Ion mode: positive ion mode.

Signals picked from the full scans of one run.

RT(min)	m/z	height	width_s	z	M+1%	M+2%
16.44	110.021	1.7e1	5	-	-	-
16.44	795.553	1.7e1	6	-	-	-
16.44	715.206	1.6e1	5	-	-	-
16.45	540.556	3.8e1	14	-	-	-
16.45	385.293	3.1e1	8	-	-	-
16.45	401.292	2.9e1	4	-	-	-
16.45	526.541	2.9e1	10	-	-	-
16.45	649.641	2.7e1	9	-	-	-
16.45	628.569	2.7e1	6	-	-	-
16.45	413.278	2.6e1	5	-	-	-
16.45	600.551	2.1e1	3	-	-	-
16.45	544.483	1.9e1	6	-	-	-
16.45	575.523	1.7e1	4	-	-	-
16.46	606.606	4.6e1	4	-	-	-
16.46	602.568	4.6e1	8	-	-	-
16.46	590.564	4.4e1	4	-	-	-
16.46	637.653	2.8e1	9	-	-	-
16.46	605.589	2.8e1	10	-	-	-
16.46	603.557	2.5e1	5	-	-	-
16.46	102.130	2.4e1	9	-	-	-
16.46	642.589	2.2e1	7	-	-	-
16.46	614.181	1.8e1	3	-	-	-
16.46	686.664	1.7e1	7	-	-	-
16.46	223.996	1.7e1	7	-	-	-
16.46	592.587	6.5e1	5	-	-	-
16.46	588.550	3.9e1	8	-	-	-
16.46	557.485	2.4e1	2	-	-	-
16.46	746.582	2.1e1	6	-	-	-
16.46	243.891	1.8e1	5	-	-	-
16.46	555.572	1.8e1	6	-	-	-
16.47	594.600	5.5e1	11	-	-	-
16.47	540.546	3.6e1	7	-	-	-
16.47	661.662	2.3e1	7	-	-	-
16.47	606.301	2.1e1	3	-	-	-
16.47	675.652	1.7e1	4	-	-	-
16.48	553.559	2.1e1	7	-	-	-
16.48	629.591	1.9e1	5	-	-	-
16.48	327.254	1.7e1	4	-	-	-
16.49	595.590	3.1e1	4	-	-	-
16.49	660.650	3.0e1	7	-	-	-
16.49	523.505	2.0e1	6	-	-	-
16.49	928.269	1.6e1	6	-	-	-
16.50	406.338	3.5e1	8	-	-	-
16.50	445.332	2.9e1	4	-	-	-
16.50	141.002	2.5e1	12	-	-	-
16.50	558.499	2.0e1	5	-	-	-
16.50	575.536	1.6e1	7	-	-	-
16.51	568.590	5.6e1	4	-	-	-
16.51	582.594	5.4e1	4	-	-	-
16.51	604.587	5.1e1	9	-	-	-
16.51	596.613	4.9e1	8	-	-	-
16.51	640.225	2.5e1	6	-	-	-
16.52	661.492	7.0e1	4	1	44	-
16.52	608.612	5.4e1	4	-	-	-
16.52	574.540	3.4e1	4	-	-	-
16.52	693.478	2.7e1	6	-	-	-
16.52	313.236	2.4e1	10	-	-	-
16.52	577.387	2.2e1	3	-	-	-
16.52	625.650	2.2e1	5	-	-	-
16.52	763.516	1.6e1	4	-	-	-
16.53	622.624	4.8e1	10	-	-	-
16.53	548.518	3.5e1	11	-	-	-
16.53	658.518	1.9e1	3	-	-	-
16.53	498.506	1.7e1	4	-	-	-
16.53	570.606	1.6e1	4	-	-	-
16.54	638.221	4.1e1	9	-	-	-
16.54	524.514	3.6e1	4	-	-	-
16.54	560.515	2.7e1	14	-	-	-
16.54	929.607	2.6e1	3	-	-	-
16.54	631.119	2.3e1	7	-	-	-
16.54	642.605	2.2e1	7	-	-	-
16.54	584.619	1.7e1	9	-	-	-
16.55	548.530	3.5e1	8	-	-	-
16.55	615.153	3.5e1	11	-	-	-
16.55	624.635	3.4e1	5	-	-	-
16.55	510.506	2.8e1	9	-	-	-
16.55	664.685	2.6e1	8	-	-	-
16.55	647.645	2.0e1	3	-	-	-
16.55	570.477	2.0e1	4	-	-	-
16.55	136.027	1.6e1	5	-	-	-
16.56	612.518	7.4e1	3	1	50	-
16.56	619.453	2.3e1	7	-	-	-
16.56	484.387	2.1e1	10	-	-	-
16.57	371.285	2.2e1	2	-	-	-
16.57	716.707	2.0e1	5	-	-	-
16.57	539.550	1.6e1	5	-	-	-
16.57	592.588	6.1e1	4	-	-	-
16.57	618.596	4.3e1	5	-	-	-
16.57	401.294	3.8e1	26	-	-	-
16.57	644.613	3.6e1	4	-	-	-
16.57	572.514	2.5e1	3	-	-	-
16.57	674.649	2.1e1	6	-	-	-
16.57	661.655	2.0e1	3	-	-	-
16.57	559.496	1.8e1	5	-	-	-
16.57	482.484	1.7e1	7	-	-	-
16.58	573.444	7.1e1	4	-	-	-
16.58	568.487	5.1e1	2	-	-	-
16.58	610.627	3.6e1	6	-	-	-
16.58	630.604	3.2e1	6	-	-	-
16.58	313.245	3.1e1	10	-	-	-
